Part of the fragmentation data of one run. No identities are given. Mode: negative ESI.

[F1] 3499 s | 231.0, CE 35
95.0	12
110.9	6
129.9	4
156.2	4
160.2	4
169.1	14
171.1	16
184.9	25
186.9	28
192.8	8
195.1	46
202.7	15
208.9	6
213.1	100
215.2	6
224.9	11

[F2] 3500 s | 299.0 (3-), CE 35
255.2	6
281.1	17
283.0	100

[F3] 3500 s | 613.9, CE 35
326.3	36
337.2	36
353.2	6
414.2	16
456.5	23
480.2	6
495.5	12
522.8	21
534.8	12
540.4	14
549.1	39
562.3	25
567.1	39
567.9	100
569.5	64
571.0	8
572.7	7
578.1	14
594.9	15
595.7	88
596.4	9
603.5	26
605.7	5

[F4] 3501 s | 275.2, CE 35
257.3	100

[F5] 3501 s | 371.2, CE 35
129.9	4
185.1	4
199.0	5
225.1	4
295.3	7
299.3	5
317.1	6
325.2	10
327.1	10
333.0	11
335.3	11
336.0	28
353.3	100
355.2	12

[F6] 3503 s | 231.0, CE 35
86.7	8
115.0	6
143.2	13
159.1	5
161.1	6
165.0	5
167.1	8
169.0	27
171.0	29
181.1	11
183.1	30
185.0	39
186.9	40
190.7	14
193.0	11
194.8	29
196.5	8
203.1	8
211.1	32
212.2	15
213.1	100
214.3	7

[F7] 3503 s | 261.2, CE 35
243.1	100

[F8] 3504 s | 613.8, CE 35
273.3	11
279.1	16
284.9	10
439.3	10
447.6	27
466.6	12
467.6	11
516.3	11
526.4	28
528.3	23
541.6	11
544.6	40
545.3	9
553.9	38
560.0	9
567.3	63
568.0	23
569.5	55
570.4	22
573.1	18
578.1	9
581.4	54
584.5	18
590.3	24
595.2	100
595.9	18
598.9	30
613.7	15

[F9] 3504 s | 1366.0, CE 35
1206.2	100

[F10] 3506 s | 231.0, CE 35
68.9	23
71.0	6
93.1	11
123.0	6
143.1	5
145.0	9
151.1	44
158.9	12
160.1	9
168.8	31
175.1	5
185.1	18
187.0	33
192.7	7
202.8	48
204.7	18
210.9	27
213.2	100
220.9	24
230.7	13

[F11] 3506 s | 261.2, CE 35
243.2	100

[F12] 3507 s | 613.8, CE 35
285.4	29
305.6	19
364.0	12
384.3	11
439.8	25
454.2	10
470.6	11
525.2	16
526.0	11
533.1	27
542.1	13
544.1	18
550.9	34
556.1	21
557.9	32
561.2	20
567.3	100
567.9	91
569.5	36
577.3	25
579.2	33
581.5	25
587.0	13
591.9	27
593.8	19
595.4	59
596.6	58
605.2	24

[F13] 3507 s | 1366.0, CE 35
1206.2	100

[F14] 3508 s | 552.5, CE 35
221.7	70
224.9	7
269.0	9
392.4	22
438.3	11
453.0	10
454.4	10
456.1	100
457.1	11
464.2	8
471.1	9
480.1	14
484.0	10
488.1	7
489.1	26
496.8	8
498.5	15
506.0	73
507.9	16
514.1	19
515.1	28
516.2	99
516.9	30
521.5	6
531.9	47
533.9	50
535.0	43
543.7	74

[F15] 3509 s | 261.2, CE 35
243.2	100

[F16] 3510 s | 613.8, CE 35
419.0	19
456.3	71
487.8	29
525.9	24
542.2	92
546.0	85
556.2	45
567.4	56
568.9	35
590.1	54
593.2	100
595.8	21
599.3	63

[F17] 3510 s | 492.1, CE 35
222.9	7
315.1	6
383.9	4
402.3	6
406.8	9
413.4	14
420.5	17
431.7	10
445.4	94
446.6	24
447.8	7
448.4	8
454.3	59
455.2	9
456.3	100
457.1	13
468.9	5
473.7	16
474.5	5
482.5	5

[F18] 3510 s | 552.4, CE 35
220.0	12
222.0	100
268.0	13
274.8	32
344.1	10
357.1	11
366.5	30
407.3	26
427.6	10
449.1	10
456.2	60
464.8	17
467.9	11
478.4	93
479.0	32
484.0	46
506.1	86
507.1	76
508.2	53
509.0	18
509.6	23
514.1	38
516.0	99
517.4	37
522.3	14
533.7	70
534.5	100
543.0	9

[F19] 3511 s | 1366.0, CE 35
1106.0	75
1206.1	100

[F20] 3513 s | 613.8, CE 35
231.0	12
253.2	8
257.3	9
258.0	14
311.0	18
425.4	7
428.5	13
477.8	8
493.4	15
518.3	9
521.1	13
523.7	20
537.3	7
538.4	17
544.2	35
567.1	12
567.8	19
571.4	18
572.9	21
577.1	100
578.3	14
589.1	17
590.0	12
590.8	9
595.3	25
596.2	46
603.9	8
605.2	16

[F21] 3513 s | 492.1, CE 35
245.2	5
279.2	7
381.7	5
387.6	9
407.1	10
417.2	5
433.2	5
445.3	45
446.3	11
447.1	7
454.2	59
455.5	42
456.3	100
468.5	6
470.5	4
473.4	6
474.2	8
474.9	6
477.2	4

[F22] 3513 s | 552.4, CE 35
203.7	25
220.1	13
221.8	17
293.0	6
342.0	7
362.9	14
375.4	9
389.9	9
405.0	6
451.7	9
456.2	100
458.7	9
464.2	13
473.5	19
480.2	13
483.9	7
488.3	18
490.3	8
492.5	10
494.4	11
495.4	8
507.0	37
514.1	70
516.1	70
529.0	6
534.0	42
535.3	9
542.9	25

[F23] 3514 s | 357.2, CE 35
202.6	4
255.2	5
277.1	5
310.9	30
313.1	17
315.1	4
321.1	10
323.2	9
339.3	100
341.3	9

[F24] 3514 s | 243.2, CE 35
141.2	7
181.1	7
183.2	13
196.9	4
199.1	20
225.2	100
227.2	24

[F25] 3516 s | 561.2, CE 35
194.0	9
241.0	10
299.0	10
331.3	14
369.4	10
415.3	10
416.0	7
427.0	33
453.9	8
455.0	7
459.9	8
465.0	71
485.3	12
488.4	16
493.5	22
503.3	15
504.0	12
514.5	22
515.2	100
517.5	19
524.7	22
525.4	39
537.7	40
538.5	14
540.0	10
541.1	15
542.8	62
543.8	35

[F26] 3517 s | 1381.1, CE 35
1380.9	100

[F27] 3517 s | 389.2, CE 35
187.0	7
213.1	7
215.4	17
261.2	15
275.4	11
283.5	7
293.0	17
294.0	24
299.2	8
301.1	11
315.3	10
317.0	12
327.3	7
329.0	23
331.0	9
339.2	9
343.1	52
345.1	62
346.1	7
351.1	15
351.8	43
353.4	65
354.2	6
361.2	9
369.2	15
371.3	100
372.2	27
373.0	8

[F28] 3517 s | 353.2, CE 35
239.1	4
259.2	5
269.2	5
309.1	24
317.2	12
333.2	4
335.2	100
336.8	7
344.1	8

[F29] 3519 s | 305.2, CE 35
209.0	10
227.1	11
243.2	14
269.2	13
286.7	15
287.3	100

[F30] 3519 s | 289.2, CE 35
245.0	4
271.2	100

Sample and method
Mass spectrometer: LTQ-FT (Thermo Fisher Scientific)
Sample: a blank or control run
Data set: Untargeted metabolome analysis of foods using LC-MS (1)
